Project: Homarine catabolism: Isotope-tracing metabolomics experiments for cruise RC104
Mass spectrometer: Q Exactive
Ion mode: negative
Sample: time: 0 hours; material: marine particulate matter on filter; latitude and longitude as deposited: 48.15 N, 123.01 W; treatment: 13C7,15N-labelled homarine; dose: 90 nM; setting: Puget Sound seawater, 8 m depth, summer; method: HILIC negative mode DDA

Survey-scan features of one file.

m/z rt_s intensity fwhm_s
215.0681 1419 2.2e4 8
198.9554 1419 2.0e4 9
123.7128 1419 1.8e4 11
184.0620 1420 4.6e4 61
156.0556 1420 3.9e4 54
61.0202 1420 2.2e4 17
240.0886 1420 2.2e4 16
250.0942 1420 2.1e4 15
120.0317 1421 3.2e4 23
212.0183 1421 3.0e4 10
181.0358 1421 1.8e4 10
124.0585 1422 3.7e4 58
146.0461 1422 3.4e4 34
138.9132 1422 3.2e4 41
169.0510 1423 3.5e4 32
149.0822 1423 3.1e4 32
192.0518 1423 2.7e4 4
186.0664 1423 2.4e4 17
242.0679 1423 2.3e4 6
61.0361 1424 6.6e4 10
82.0478 1424 3.9e4 40
100.0220 1424 3.5e4 14
230.1042 1424 3.4e4 57
112.0584 1424 3.3e4 16
133.0144 1424 2.9e4 11
162.0411 1424 2.8e4 26
157.0106 1424 2.5e4 14
262.0943 1424 2.5e4 33
237.0624 1424 2.5e4 19
222.0626 1424 2.2e4 10
179.0647 1424 2.1e4 4
73.0394 1424 2.1e4 8
83.0317 1425 5.4e4 12
226.0728 1425 4.3e4 43
174.0775 1425 4.2e4 65
241.0839 1425 3.7e4 30
67.0005 1425 2.7e4 9
260.0786 1425 2.4e4 39
106.0157 1426 5.6e4 12
211.9114 1426 4.0e4 31
212.2365 1426 3.8e4 10
251.0782 1426 2.1e4 10
135.0426 1426 2.1e4 7
164.0819 1427 6.5e4 40
117.0292 1427 5.0e4 23
164.9384 1427 4.9e4 85
63.9994 1427 3.4e4 32
105.0182 1427 2.8e4 13
110.0710 1427 2.5e4 9
137.0709 1429 4.4e4 46
151.0332 1429 3.0e4 20
131.0239 1429 2.5e4 20
182.0273 1429 2.4e4 9
134.9599 1430 5.0e4 38
180.9571 1430 2.8e4 8
259.0947 1430 2.7e4 6
144.0405 1430 2.0e4 24
203.0930 1431 4.3e4 86
123.0663 1431 3.5e4 43
229.0838 1431 3.2e4 42
125.0456 1431 2.7e4 30
161.0539 1431 2.3e4 29
61.9981 1432 4.1e4 19
231.0882 1432 3.6e4 19
106.0472 1432 3.3e4 16
94.0115 1432 3.0e4 25
243.0995 1432 2.6e4 22
106.0159 1433 6.5e4 10
208.0834 1433 2.4e4 19
225.0624 1434 3.4e4 18
229.0726 1434 3.3e4 36
122.0541 1434 3.2e4 13
143.0815 1434 2.4e4 9
120.9710 1435 6.7e4 135
140.0535 1435 4.0e4 34
236.0783 1435 3.7e4 27
250.0941 1435 3.7e4 8
192.0518 1435 3.2e4 18
216.0520 1435 2.9e4 52
155.0353 1435 2.9e4 11
150.0491 1435 2.4e4 25
212.0938 1436 8.0e4 31
174.9401 1436 4.5e4 11
61.0034 1436 3.7e4 35
67.0118 1436 2.9e4 8
234.0992 1437 4.4e4 5
211.0830 1437 4.0e4 57
163.0696 1437 3.8e4 37
179.0647 1437 2.6e4 21
240.0885 1437 2.3e4 10
242.0680 1437 2.2e4 8
147.0385 1437 2.2e4 16
115.0055 1437 2.1e4 8
61.0358 1438 5.5e4 8
102.9874 1438 4.4e4 53
212.2368 1438 3.1e4 6
75.0268 1438 3.1e4 18
67.0006 1438 2.6e4 9
111.0380 1440 4.2e4 52
211.0619 1440 4.0e4 27
132.0304 1440 2.7e4 48
131.0449 1441 5.6e4 30
161.0822 1441 5.3e4 78
146.0460 1441 5.2e4 19
185.0825 1441 3.0e4 11
106.0033 1441 2.7e4 21
116.9582 1441 2.4e4 11
169.0510 1441 2.3e4 8
93.0191 1442 3.9e4 44
113.0231 1442 2.8e4 35
156.0291 1442 2.4e4 8
198.9554 1442 2.3e4 9
186.0664 1442 2.3e4 14
117.0290 1443 6.9e4 5
228.0694 1443 3.7e4 34
148.0617 1443 3.4e4 18
262.0943 1443 2.5e4 23
256.0837 1443 2.5e4 13
83.0189 1444 3.2e4 23
162.0411 1444 3.1e4 13
139.0250 1444 2.4e4 13
176.0820 1445 5.0e4 46
191.0931 1445 4.6e4 21
180.0517 1445 2.8e4 7
98.0108 1445 2.6e4 9
112.0584 1445 2.5e4 15
115.0024 1446 4.3e4 18
158.0461 1446 4.0e4 7
103.0288 1446 3.8e4 62
106.0477 1446 3.7e4 20
135.0426 1446 3.7e4 12
145.0144 1446 3.5e4 8
79.0162 1446 3.4e4 17
155.0564 1446 3.2e4 16
229.0839 1446 3.2e4 4
158.0559 1446 3.1e4 32
138.0549 1446 2.5e4 8
143.0352 1447 6.9e4 9
125.0456 1447 4.1e4 12
121.0588 1447 4.0e4 41
61.0024 1447 3.3e4 57
141.9835 1447 3.0e4 28
151.0376 1447 2.8e4 8
73.0394 1447 2.6e4 14
211.2790 1448 4.4e4 40
185.0559 1448 4.2e4 23
85.9983 1448 3.9e4 42
212.8741 1448 3.8e4 22
201.0411 1448 3.5e4 21
152.0342 1448 3.1e4 26
128.0534 1448 2.8e4 20
250.0942 1448 2.8e4 17
99.0074 1449 6.5e4 57
204.0519 1449 4.8e4 6
184.0355 1449 4.4e4 44
195.0879 1449 3.6e4 67
61.9980 1450 4.0e4 8
94.0115 1450 3.7e4 17
247.0832 1450 3.5e4 14
190.9179 1450 2.9e4 18
61.0136 1450 2.6e4 14
160.0142 1450 2.6e4 7
117.0292 1452 6.6e4 11
131.9903 1452 6.2e4 24
129.0657 1452 4.2e4 32
173.0558 1452 3.2e4 19
163.0696 1452 2.8e4 8
204.0771 1452 2.2e4 8
105.9571 1452 2.1e4 9
133.0144 1453 3.9e4 35
107.0601 1453 3.6e4 55
202.0615 1453 3.4e4 12
127.0388 1453 2.9e4 9
156.0768 1453 2.7e4 7
139.0249 1453 2.1e4 8
226.0727 1454 3.3e4 10
147.0385 1454 2.4e4 7
84.0208 1455 5.3e4 50
141.0488 1455 3.4e4 41
83.0285 1455 3.2e4 36
107.9952 1455 2.7e4 8
106.0285 1455 2.7e4 11
131.0239 1455 2.2e4 12
121.0224 1455 2.2e4 5
162.0775 1457 5.4e4 44
148.1121 1457 3.3e4 10
111.9878 1458 5.9e4 48
188.9535 1458 4.8e4 44
109.9983 1458 3.6e4 13
211.0619 1458 3.2e4 20
179.0647 1458 2.1e4 11
151.0695 1459 4.3e4 59
239.0781 1459 4.2e4 31
151.0331 1459 4.1e4 35
181.0358 1459 3.8e4 44
105.0319 1459 3.5e4 13
96.9761 1459 2.4e4 7
125.0537 1460 5.6e4 23
99.9877 1460 4.6e4 60
198.9553 1460 3.9e4 12
